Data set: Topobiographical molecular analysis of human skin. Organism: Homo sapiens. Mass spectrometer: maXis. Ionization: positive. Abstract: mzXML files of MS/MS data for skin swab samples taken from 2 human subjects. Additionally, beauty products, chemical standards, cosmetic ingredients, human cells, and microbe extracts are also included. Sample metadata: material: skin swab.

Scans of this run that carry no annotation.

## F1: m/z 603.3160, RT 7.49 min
-----
142.938/6%;
195.060/2%;
237.068/2%;
239.085/5%;
243.123/3%;
265.100/2%;
310.278/2%;
347.257/2%;
391.285/2%;
411.303/2%;
435.310/2%;
455.282/2%;
483.363/6%;
484.369/3%;
499.361/4%;
500.361/2%;
523.363/2%;
523.418/2%;
524.422/3%;
601.293/2%;
601.393/3%;
603.315/100%
-----

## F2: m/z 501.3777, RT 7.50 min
-----
95.087/4%;
107.084/4%;
133.084/5%;
177.091/4%;
179.001/5%;
187.149/4%;
194.112/4%;
213.162/4%;
234.184/4%;
274.264/5%;
309.283/4%;
311.198/5%;
365.252/4%;
391.760/4%;
397.292/5%;
422.152/4%;
454.405/4%;
459.441/4%;
498.360/5%;
499.182/4%;
499.370/10%;
501.376/100%
-----

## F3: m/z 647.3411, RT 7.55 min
-----
117.058/3%;
133.085/4%;
142.939/3%;
195.061/8%;
221.135/3%;
228.974/3%;
239.089/5%;
265.103/3%;
285.276/4%;
309.128/6%;
311.292/3%;
371.226/4%;
439.325/3%;
483.364/3%;
527.393/16%;
528.392/7%;
529.417/3%;
543.398/5%;
567.441/6%;
568.380/3%;
568.452/4%;
647.342/100%
-----

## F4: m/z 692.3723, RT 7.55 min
-----
133.087/4%;
142.939/11%;
195.059/3%;
237.066/3%;
239.090/7%;
243.119/4%;
265.102/8%;
283.113/8%;
287.141/4%;
311.299/3%;
391.282/3%;
479.334/3%;
527.391/4%;
571.417/69%;
572.419/31%;
573.425/7%;
592.426/3%;
611.415/4%;
611.472/5%;
681.478/4%;
690.198/3%;
692.371/100%
-----

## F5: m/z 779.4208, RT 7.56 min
-----
141.095/2%;
142.938/2%;
283.118/3%;
309.277/8%;
310.286/3%;
313.858/2%;
435.308/2%;
615.444/3%;
659.472/22%;
660.477/9%;
661.479/3%;
675.457/2%;
677.482/6%;
678.484/7%;
679.484/10%;
680.502/3%;
691.372/2%;
692.360/3%;
733.388/2%;
763.514/4%;
777.506/3%;
779.421/100%
-----

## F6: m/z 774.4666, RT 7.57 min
-----
659.469/8%;
677.481/100%;
678.484/44%;
679.486/7%
-----

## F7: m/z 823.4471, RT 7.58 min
-----
151.100/3%;
221.142/3%;
283.119/6%;
308.140/3%;
329.302/3%;
450.324/3%;
687.705/3%;
691.366/3%;
703.500/22%;
704.496/18%;
705.497/5%;
721.499/8%;
722.508/25%;
723.511/17%;
724.522/4%;
725.521/4%;
735.398/3%;
736.396/5%;
743.521/6%;
744.560/4%;
821.514/3%;
823.445/100%
-----

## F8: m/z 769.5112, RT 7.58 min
-----
111.114/4%;
133.085/4%;
137.092/4%;
141.113/4%;
163.086/5%;
171.083/4%;
177.122/5%;
180.096/4%;
207.061/4%;
250.150/4%;
283.219/4%;
321.338/4%;
337.313/4%;
415.029/5%;
459.279/4%;
655.501/7%;
672.527/100%;
673.530/29%;
674.530/13%;
677.479/72%;
708.342/4%;
708.480/4%
-----

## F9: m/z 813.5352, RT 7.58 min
-----
133.091/8%;
177.109/4%;
189.054/5%;
227.202/10%;
251.078/4%;
286.282/4%;
380.221/4%;
676.396/5%;
716.552/94%;
716.696/4%;
717.559/22%;
717.649/4%;
718.565/7%;
719.552/5%;
721.506/100%;
722.519/5%;
787.839/5%;
795.563/6%;
796.512/4%;
798.517/4%;
811.514/6%;
811.562/5%
-----

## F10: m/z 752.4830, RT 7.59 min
-----
124.082/9%;
134.089/7%;
135.044/7%;
163.069/7%;
171.143/8%;
211.097/7%;
241.210/7%;
251.179/8%;
261.100/8%;
265.162/7%;
295.222/7%;
310.724/7%;
342.117/7%;
622.343/7%;
655.491/14%;
657.516/8%;
672.526/100%;
673.529/23%;
674.520/16%;
677.486/36%;
747.535/8%;
748.193/8%
-----

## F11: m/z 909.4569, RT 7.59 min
-----
107.049/12%;
133.067/7%;
135.083/10%;
173.093/8%;
191.106/11%;
199.166/6%;
227.201/20%;
267.136/8%;
309.282/10%;
310.286/8%;
420.234/6%;
518.348/8%;
623.301/8%;
703.477/6%;
747.515/7%;
779.414/13%;
791.553/16%;
809.558/100%;
810.560/66%;
811.570/15%;
906.600/7%;
909.465/9%
-----

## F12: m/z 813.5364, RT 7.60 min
-----
133.086/5%;
177.110/3%;
309.278/6%;
310.281/4%;
699.523/3%;
716.551/100%;
717.553/54%;
717.652/4%;
718.556/14%;
721.505/99%;
722.515/7%;
811.478/4%;
811.573/5%
-----

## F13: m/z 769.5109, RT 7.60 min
-----
131.093/4%;
137.129/4%;
187.143/4%;
212.098/3%;
220.173/4%;
311.275/3%;
319.114/4%;
335.195/4%;
337.306/4%;
350.263/4%;
442.228/4%;
444.105/4%;
474.386/3%;
506.319/3%;
556.288/4%;
655.488/7%;
672.526/89%;
673.525/41%;
674.532/11%;
675.535/7%;
677.480/100%;
767.444/4%
-----

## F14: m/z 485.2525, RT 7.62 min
-----
119.091/2%;
123.116/2%;
132.064/2%;
142.936/2%;
185.074/2%;
196.154/2%;
197.121/2%;
229.170/2%;
231.123/2%;
294.150/2%;
313.276/3%;
381.298/3%;
405.349/2%;
438.896/2%;
441.222/6%;
442.225/5%;
443.317/2%;
444.228/2%;
469.360/3%;
482.366/5%;
483.378/2%;
485.252/100%
-----

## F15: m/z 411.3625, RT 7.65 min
-----
107.074/18%;
119.082/8%;
125.083/7%;
128.058/6%;
129.070/7%;
139.155/6%;
160.021/7%;
171.078/7%;
179.179/8%;
185.905/8%;
187.028/11%;
211.149/7%;
221.179/8%;
222.181/7%;
310.129/7%;
317.304/34%;
334.326/10%;
360.344/7%;
387.329/7%;
397.269/9%;
409.399/7%;
411.361/100%
-----

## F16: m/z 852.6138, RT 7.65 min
-----
115.151/26%;
199.230/44%;
227.271/36%;
231.270/44%;
232.269/31%;
321.040/25%;
339.394/33%;
441.369/25%;
509.509/23%;
524.137/25%;
676.186/30%;
757.741/32%;
808.255/40%;
809.971/24%;
835.856/23%;
848.861/37%;
848.926/100%;
849.928/75%;
850.325/50%;
850.796/30%;
850.844/26%;
850.940/40%
-----

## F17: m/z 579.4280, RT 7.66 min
-----
111.112/44%;
129.095/49%;
133.129/91%;
144.124/44%;
177.173/55%;
297.349/38%;
309.384/38%;
311.237/45%;
323.246/49%;
387.448/40%;
459.437/75%;
462.374/42%;
462.429/45%;
493.337/44%;
550.688/40%;
571.093/91%;
571.598/100%;
572.224/42%;
575.086/49%;
575.201/45%;
575.895/62%;
577.598/47%
-----

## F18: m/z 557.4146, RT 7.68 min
-----
117.095/20%;
133.126/61%;
177.169/30%;
223.133/71%;
224.134/25%;
225.113/46%;
269.064/22%;
299.160/51%;
300.156/56%;
355.182/37%;
356.183/40%;
357.178/28%;
371.217/100%;
372.220/69%;
373.219/93%;
374.212/22%;
519.307/23%;
520.292/22%;
549.076/94%;
549.579/63%;
551.323/20%;
554.598/22%
-----

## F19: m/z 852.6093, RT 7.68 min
-----
105.065/39%;
173.209/100%;
177.165/37%;
199.234/79%;
207.078/35%;
221.109/39%;
227.274/40%;
282.336/37%;
302.252/37%;
386.376/46%;
441.373/54%;
459.313/37%;
461.455/37%;
563.557/39%;
564.149/46%;
763.768/39%;
776.809/40%;
808.255/61%;
831.888/39%;
848.924/54%;
849.935/63%;
850.904/47%
-----

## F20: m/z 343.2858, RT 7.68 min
-----
105.073/41%;
111.080/66%;
129.095/77%;
156.121/34%;
163.129/100%;
163.151/36%;
215.979/38%;
217.267/48%;
281.992/34%;
295.141/36%;
309.310/52%;
310.374/36%;
325.377/30%;
335.982/34%;
340.374/45%;
341.264/32%
-----

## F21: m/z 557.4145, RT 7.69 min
-----
133.087/7%;
223.062/14%;
224.068/8%;
283.051/8%;
299.062/14%;
300.065/7%;
355.068/17%;
357.072/9%;
371.100/38%;
372.100/24%;
373.099/20%;
374.098/8%;
521.117/7%;
548.893/20%;
549.401/19%;
551.383/8%;
553.375/7%;
554.445/8%;
555.038/9%;
555.409/8%;
555.475/9%;
557.414/100%
-----

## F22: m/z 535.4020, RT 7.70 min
-----
130.073/5%;
133.090/9%;
141.114/7%;
177.114/14%;
192.098/5%;
224.061/5%;
262.706/5%;
298.167/5%;
333.196/6%;
372.089/7%;
435.300/5%;
463.327/5%;
496.210/6%;
520.373/5%;
526.886/21%;
527.392/21%;
527.881/14%;
529.373/8%;
529.991/5%;
532.507/7%;
533.354/5%;
535.401/100%
-----

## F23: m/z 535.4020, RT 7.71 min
-----
102.066/4%;
124.080/6%;
133.085/10%;
177.108/4%;
221.141/7%;
270.157/6%;
363.783/5%;
406.246/5%;
414.755/4%;
518.379/5%;
520.014/5%;
526.628/5%;
526.886/50%;
527.335/5%;
527.391/39%;
527.454/7%;
527.892/10%;
528.398/7%;
529.365/8%;
529.869/12%;
533.380/6%;
535.400/100%
-----

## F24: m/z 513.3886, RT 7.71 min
-----
111.118/11%;
133.086/11%;
161.135/6%;
177.111/8%;
181.159/7%;
193.158/7%;
199.125/7%;
201.150/7%;
227.173/7%;
381.297/8%;
397.265/7%;
496.391/8%;
499.358/17%;
504.490/7%;
504.873/60%;
505.375/34%;
507.354/31%;
507.859/17%;
508.357/11%;
510.372/9%;
511.334/14%;
513.384/100%
-----

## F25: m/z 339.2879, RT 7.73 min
-----
128.982/3%;
163.107/3%;
165.060/3%;
170.995/4%;
175.992/3%;
176.979/3%;
185.018/5%;
187.007/2%;
203.023/3%;
227.059/3%;
239.155/4%;
268.301/3%;
281.112/3%;
284.302/4%;
299.280/3%;
301.299/4%;
321.211/2%;
323.244/3%;
326.706/3%;
337.101/11%;
339.286/100%
-----

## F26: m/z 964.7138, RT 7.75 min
-----
113.137/5%;
133.084/5%;
141.114/4%;
191.006/4%;
300.224/4%;
304.240/5%;
399.248/4%;
454.227/5%;
482.384/4%;
485.250/9%;
497.366/5%;
523.353/9%;
552.370/5%;
641.389/5%;
911.286/5%;
947.694/8%;
948.714/6%;
949.692/7%;
961.641/6%;
962.617/5%;
962.892/5%;
964.714/100%
-----

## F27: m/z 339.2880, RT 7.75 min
-----
97.968/16%;
123.123/12%;
153.127/12%;
161.069/16%;
165.027/15%;
185.011/14%;
189.014/13%;
190.902/12%;
196.070/13%;
199.024/12%;
201.004/14%;
267.104/14%;
333.142/12%;
337.105/56%;
339.288/100%
-----

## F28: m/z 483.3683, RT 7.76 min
-----
107.086/6%;
112.086/6%;
133.087/11%;
137.129/7%;
151.102/7%;
177.111/14%;
210.110/7%;
215.129/7%;
219.122/7%;
221.136/12%;
242.942/12%;
243.156/7%;
252.195/7%;
259.167/7%;
263.241/11%;
314.281/7%;
336.186/10%;
339.218/10%;
405.367/8%;
465.469/7%;
480.356/16%;
481.362/100%
-----

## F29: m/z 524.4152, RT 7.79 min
-----
91.052/19%;
105.075/19%;
125.101/20%;
131.049/19%;
133.085/28%;
147.116/21%;
183.141/20%;
185.125/24%;
225.041/19%;
283.180/38%;
315.233/21%;
315.294/29%;
349.222/20%;
450.792/22%;
479.394/57%;
480.397/31%;
498.826/20%;
518.379/22%;
520.341/21%;
521.346/23%;
522.350/28%;
524.409/100%
-----

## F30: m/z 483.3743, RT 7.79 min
-----
97.100/8%;
112.089/10%;
133.084/9%;
160.064/9%;
178.164/8%;
181.097/8%;
215.088/8%;
225.077/10%;
261.081/9%;
399.323/8%;
436.363/8%;
441.132/10%;
445.373/8%;
446.316/9%;
452.355/8%;
456.301/8%;
480.294/9%;
480.345/13%;
481.298/14%;
481.360/79%;
481.453/8%;
483.376/100%
-----

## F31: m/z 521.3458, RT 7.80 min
-----
99.048/4%;
107.085/4%;
125.099/4%;
126.877/4%;
189.108/5%;
227.127/23%;
228.129/17%;
245.139/23%;
246.141/7%;
313.275/17%;
314.281/13%;
315.284/7%;
352.241/6%;
441.110/4%;
479.347/5%;
479.397/10%;
483.368/25%;
484.370/12%;
485.375/5%;
507.426/5%;
519.368/7%;
521.344/100%
-----

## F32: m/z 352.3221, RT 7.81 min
-----
88.075/6%;
107.071/6%;
111.115/6%;
112.068/9%;
141.116/6%;
152.018/6%;
198.144/6%;
199.883/6%;
272.932/6%;
276.253/6%;
301.303/6%;
313.291/6%;
315.156/8%;
330.266/7%;
331.302/14%;
352.321/100%
-----

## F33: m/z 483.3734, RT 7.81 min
-----
141.111/6%;
142.940/7%;
155.097/6%;
171.101/8%;
187.146/6%;
189.112/10%;
189.164/5%;
195.125/6%;
227.126/21%;
239.244/8%;
260.914/5%;
285.277/7%;
286.272/9%;
318.202/6%;
383.310/8%;
423.157/5%;
431.338/5%;
435.364/8%;
480.386/8%;
481.364/77%;
481.807/8%;
483.370/100%
-----

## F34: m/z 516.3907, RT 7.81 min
-----
107.085/17%;
125.099/9%;
171.099/9%;
193.163/9%;
227.128/87%;
228.134/9%;
243.118/19%;
245.138/39%;
247.137/9%;
250.153/18%;
278.139/9%;
313.274/49%;
314.275/12%;
322.176/10%;
455.310/12%;
479.230/12%;
481.354/22%;
483.367/100%;
484.366/36%;
485.376/9%;
513.351/11%;
514.360/14%
-----

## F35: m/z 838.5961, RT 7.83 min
-----
198.147/11%;
203.143/16%;
261.133/11%;
279.162/11%;
287.147/13%;
297.255/12%;
327.177/11%;
329.233/12%;
333.152/11%;
373.256/19%;
383.315/17%;
479.241/15%;
485.254/100%;
497.353/11%;
499.324/12%;
523.360/15%;
580.347/14%;
834.643/36%;
835.635/23%;
836.033/13%;
836.542/12%;
838.591/98%
-----

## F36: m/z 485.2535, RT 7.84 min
-----
117.094/3%;
121.095/3%;
124.082/3%;
126.101/3%;
142.939/4%;
159.034/3%;
171.103/3%;
188.099/3%;
191.099/3%;
195.122/3%;
227.129/4%;
232.208/3%;
241.185/3%;
279.188/3%;
317.239/3%;
343.284/3%;
411.199/3%;
455.817/3%;
457.419/3%;
482.365/8%;
483.372/18%;
485.252/100%
-----

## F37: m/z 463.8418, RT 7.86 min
-----
115.111/10%;
117.092/7%;
173.153/31%;
214.153/14%;
231.200/11%;
233.172/10%;
243.177/14%;
272.196/13%;
297.277/9%;
301.221/10%;
340.204/10%;
347.279/7%;
369.256/7%;
383.312/100%;
384.316/25%;
405.324/8%;
452.849/23%;
453.355/27%;
455.328/30%;
455.832/24%;
456.331/8%;
463.843/56%
-----

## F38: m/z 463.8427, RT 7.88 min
-----
115.111/17%;
116.113/13%;
117.091/25%;
173.155/29%;
185.136/17%;
214.159/34%;
231.194/16%;
233.179/11%;
272.197/14%;
301.218/16%;
302.270/10%;
347.283/12%;
383.313/100%;
384.317/48%;
439.888/12%;
443.386/18%;
452.846/20%;
453.353/22%;
454.319/12%;
455.328/83%;
455.829/31%;
463.842/76%
-----

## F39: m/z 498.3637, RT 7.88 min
-----
99.081/15%;
171.130/14%;
185.147/14%;
244.186/20%;
248.085/12%;
285.183/23%;
287.207/13%;
355.261/14%;
381.276/100%;
382.277/44%;
395.294/20%;
397.256/12%;
414.303/13%;
423.292/20%;
424.287/16%;
439.314/56%;
440.325/35%;
455.112/12%;
464.307/12%;
479.340/13%;
495.365/13%;
498.362/44%
-----

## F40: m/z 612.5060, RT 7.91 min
-----
97.100/2%;
125.094/2%;
133.086/8%;
141.114/4%;
177.113/13%;
221.142/4%;
235.177/3%;
265.161/4%;
309.191/4%;
310.195/3%;
313.315/6%;
327.207/3%;
357.336/6%;
358.336/3%;
371.226/11%;
508.428/3%;
551.448/2%;
552.458/4%;
595.476/56%;
596.482/20%;
597.484/7%;
612.503/100%
-----

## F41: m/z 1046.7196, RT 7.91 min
-----
111.044/5%;
133.083/4%;
171.135/7%;
177.106/8%;
227.200/11%;
311.295/100%;
311.338/4%;
312.297/34%;
313.305/4%;
342.849/4%;
373.221/5%;
483.943/4%;
512.344/5%;
529.278/5%;
530.277/4%;
531.280/5%;
573.307/10%;
669.505/4%;
1029.690/5%;
1032.899/4%;
1044.725/5%;
1046.718/77%
-----

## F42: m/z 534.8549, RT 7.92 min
-----
165.088/10%;
230.982/10%;
281.138/10%;
311.294/100%;
313.300/14%;
391.185/9%;
417.243/9%;
510.213/9%;
515.354/14%;
519.384/9%;
520.522/12%;
524.863/9%;
526.340/45%;
526.454/10%;
527.343/13%;
527.842/12%;
531.841/9%;
532.263/9%;
532.381/25%;
532.810/10%;
532.876/48%;
534.853/60%
-----

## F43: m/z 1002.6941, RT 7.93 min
-----
101.060/4%;
110.105/4%;
133.088/5%;
171.141/5%;
172.136/4%;
173.116/5%;
227.203/9%;
245.169/6%;
254.144/4%;
311.294/100%;
312.301/23%;
428.349/4%;
529.274/12%;
530.277/8%;
574.304/4%;
666.406/4%;
978.258/4%;
985.687/4%;
987.665/4%;
999.663/4%;
1000.680/17%;
1002.691/90%
-----

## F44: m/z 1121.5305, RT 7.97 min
-----
105.032/6%;
111.043/10%;
177.091/17%;
178.097/6%;
201.114/7%;
201.136/6%;
377.194/11%;
378.199/6%;
529.276/13%;
545.234/15%;
617.333/6%;
618.328/7%;
646.212/6%;
745.345/7%;
746.348/9%;
1036.152/6%;
1078.528/6%;
1116.563/6%;
1117.578/11%;
1117.721/8%;
1119.593/7%;
1121.525/100%
-----

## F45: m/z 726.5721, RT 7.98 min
-----
111.118/4%;
117.090/7%;
131.072/5%;
133.086/4%;
139.076/5%;
146.090/4%;
209.126/5%;
222.134/4%;
227.134/4%;
227.200/4%;
234.178/4%;
243.116/4%;
303.181/4%;
311.275/4%;
339.315/6%;
365.144/5%;
709.543/18%;
710.548/15%;
723.493/7%;
723.533/4%;
724.461/4%;
726.572/100%
-----

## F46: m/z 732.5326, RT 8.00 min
-----
107.081/17%;
117.092/18%;
131.072/17%;
173.158/17%;
175.138/16%;
184.079/17%;
201.094/16%;
207.104/18%;
233.193/17%;
277.218/17%;
337.112/17%;
358.218/18%;
380.740/17%;
404.345/17%;
462.326/17%;
489.061/18%;
502.331/17%;
530.376/17%;
664.852/16%;
728.583/37%;
729.566/21%;
732.532/100%
-----

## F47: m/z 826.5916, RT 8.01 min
-----
109.101/4%;
113.057/4%;
161.134/5%;
199.095/4%;
209.011/4%;
217.046/4%;
223.133/4%;
251.094/5%;
311.293/82%;
312.298/21%;
313.297/9%;
368.425/11%;
383.196/4%;
730.569/5%;
764.498/5%;
765.517/6%;
809.063/5%;
809.558/22%;
810.565/14%;
814.371/4%;
824.551/5%;
826.588/100%
-----

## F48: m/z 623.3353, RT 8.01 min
-----
97.030/7%;
137.134/8%;
151.146/8%;
161.096/29%;
162.065/9%;
191.109/9%;
200.130/9%;
228.205/9%;
242.084/7%;
265.241/7%;
271.049/8%;
279.122/8%;
290.923/8%;
294.825/7%;
296.175/8%;
357.233/7%;
371.962/8%;
373.324/7%;
381.206/8%;
527.353/7%;
621.406/11%;
623.336/100%
-----

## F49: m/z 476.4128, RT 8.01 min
-----
109.100/6%;
111.117/7%;
121.100/10%;
123.118/7%;
127.112/7%;
133.086/22%;
143.104/7%;
149.132/13%;
161.137/6%;
163.150/10%;
177.090/7%;
177.115/9%;
177.162/7%;
205.191/7%;
239.150/28%;
277.142/5%;
313.247/6%;
313.307/11%;
341.275/9%;
357.336/8%;
375.350/6%;
463.399/100%
-----

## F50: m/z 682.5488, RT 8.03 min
-----
107.084/4%;
118.097/4%;
133.088/4%;
161.117/4%;
171.187/4%;
177.110/6%;
199.170/4%;
221.135/7%;
223.145/5%;
227.198/6%;
228.208/5%;
285.223/4%;
297.275/4%;
383.350/4%;
394.313/4%;
415.255/7%;
569.312/4%;
663.418/4%;
665.522/16%;
666.521/8%;
667.518/5%;
682.541/100%
-----

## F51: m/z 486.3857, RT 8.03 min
-----
97.100/28%;
139.076/20%;
147.063/20%;
149.060/23%;
179.144/23%;
185.134/28%;
195.134/20%;
214.092/28%;
217.131/21%;
230.146/20%;
231.194/52%;
232.205/25%;
233.172/28%;
255.207/31%;
289.233/24%;
304.705/21%;
355.222/25%;
365.305/20%;
426.510/21%;
431.137/21%;
484.376/34%;
486.385/100%
-----

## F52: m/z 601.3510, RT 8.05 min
-----
133.101/7%;
135.045/8%;
146.071/7%;
159.087/7%;
161.097/57%;
162.101/12%;
186.124/8%;
191.105/8%;
195.153/8%;
207.137/7%;
211.059/8%;
220.038/7%;
239.111/8%;
295.165/21%;
296.171/13%;
356.358/7%;
369.184/7%;
383.368/7%;
416.274/7%;
520.559/8%;
557.279/10%;
599.447/100%
-----

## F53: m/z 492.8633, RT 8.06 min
-----
115.112/18%;
117.092/13%;
173.153/38%;
185.134/8%;
214.155/14%;
231.196/11%;
243.178/11%;
272.195/14%;
272.696/6%;
289.234/8%;
301.218/6%;
330.243/6%;
481.872/25%;
482.372/24%;
482.872/12%;
483.375/8%;
484.351/49%;
484.850/30%;
485.354/14%;
490.387/11%;
490.887/12%;
492.863/100%
-----

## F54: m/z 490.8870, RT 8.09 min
-----
115.112/28%;
117.093/12%;
173.154/51%;
174.157/12%;
185.130/14%;
214.154/32%;
231.195/31%;
233.173/15%;
243.175/15%;
270.220/19%;
272.198/15%;
289.237/18%;
298.740/13%;
301.216/30%;
347.273/14%;
481.871/100%;
482.373/48%;
482.876/24%;
483.375/12%;
484.350/100%;
484.847/33%;
490.886/27%
-----

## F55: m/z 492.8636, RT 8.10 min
-----
115.112/20%;
117.090/8%;
173.154/27%;
214.154/31%;
231.194/11%;
233.175/7%;
243.176/9%;
269.717/6%;
272.198/17%;
289.238/10%;
291.216/9%;
301.220/6%;
301.725/6%;
481.871/55%;
482.369/30%;
482.874/16%;
484.348/61%;
484.848/33%;
485.350/9%;
490.385/16%;
490.886/21%;
492.860/100%
-----

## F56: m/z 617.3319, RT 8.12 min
-----
104.996/3%;
130.100/2%;
137.136/2%;
142.939/4%;
173.139/2%;
179.017/2%;
195.065/3%;
195.141/2%;
221.074/2%;
227.202/4%;
237.065/3%;
239.079/3%;
313.256/3%;
344.766/3%;
381.265/2%;
395.297/2%;
429.265/2%;
453.359/3%;
497.380/6%;
498.383/7%;
513.364/8%;
617.331/100%
-----

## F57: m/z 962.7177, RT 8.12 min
-----
115.074/24%;
115.112/84%;
117.093/42%;
161.135/20%;
173.153/100%;
174.158/20%;
175.046/22%;
228.209/20%;
229.230/20%;
231.196/89%;
249.204/22%;
277.182/21%;
289.240/57%;
307.247/27%;
313.052/21%;
347.280/29%;
368.429/58%;
494.320/23%;
623.344/24%;
881.965/22%;
945.698/39%;
960.736/22%
-----

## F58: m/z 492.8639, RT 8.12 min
-----
115.112/26%;
149.133/14%;
173.155/42%;
209.158/16%;
214.154/25%;
231.195/23%;
269.721/27%;
272.197/14%;
291.219/14%;
330.740/14%;
449.374/14%;
481.872/67%;
482.373/39%;
482.869/29%;
484.346/57%;
484.852/36%;
485.359/11%;
485.851/13%;
490.380/13%;
490.893/20%;
491.291/12%;
492.861/100%
-----

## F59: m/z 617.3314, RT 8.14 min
-----
95.046/3%;
142.938/9%;
161.100/3%;
163.074/3%;
177.118/3%;
215.131/3%;
239.088/3%;
241.104/5%;
257.904/3%;
265.105/5%;
279.225/3%;
311.285/3%;
337.110/3%;
426.321/4%;
497.385/7%;
513.370/3%;
537.372/3%;
537.438/4%;
538.468/3%;
572.420/4%;
596.440/3%;
617.329/100%
-----

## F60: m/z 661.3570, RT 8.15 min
-----
117.092/2%;
131.007/2%;
133.085/3%;
142.938/6%;
193.044/3%;
199.122/2%;
233.084/2%;
239.086/6%;
265.104/3%;
309.124/3%;
497.383/3%;
498.385/2%;
516.855/2%;
541.408/13%;
542.413/3%;
543.409/3%;
557.406/2%;
581.412/2%;
582.483/2%;
616.443/2%;
659.468/11%;
661.356/100%
-----

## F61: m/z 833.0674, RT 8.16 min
-----
97.122/3%;
133.087/11%;
175.097/3%;
177.113/4%;
199.170/4%;
227.201/100%;
228.204/11%;
255.234/5%;
287.144/4%;
307.101/3%;
359.278/4%;
437.238/3%;
481.252/4%;
531.345/5%;
556.322/3%;
735.529/5%;
736.523/3%;
830.431/3%;
831.132/3%;
831.463/5%;
831.552/3%;
833.061/38%
-----

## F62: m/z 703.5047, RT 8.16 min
-----
227.200/17%;
247.172/16%;
252.132/16%;
283.259/16%;
314.274/16%;
413.391/16%;
421.258/16%;
443.171/16%;
603.440/48%;
604.446/27%;
605.449/29%;
617.332/17%;
653.124/21%;
658.863/21%;
665.496/25%;
683.397/16%;
698.992/16%;
699.478/18%;
700.481/42%;
700.513/34%;
701.474/21%;
703.507/100%
-----

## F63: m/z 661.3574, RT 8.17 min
-----
133.085/3%;
142.939/5%;
177.113/2%;
199.161/2%;
221.140/2%;
239.086/4%;
243.117/2%;
265.107/2%;
287.142/4%;
309.132/2%;
342.339/2%;
355.793/2%;
405.300/2%;
541.406/13%;
542.412/5%;
557.419/2%;
581.395/2%;
650.965/2%;
653.451/2%;
653.951/2%;
659.473/6%;
661.356/100%
-----
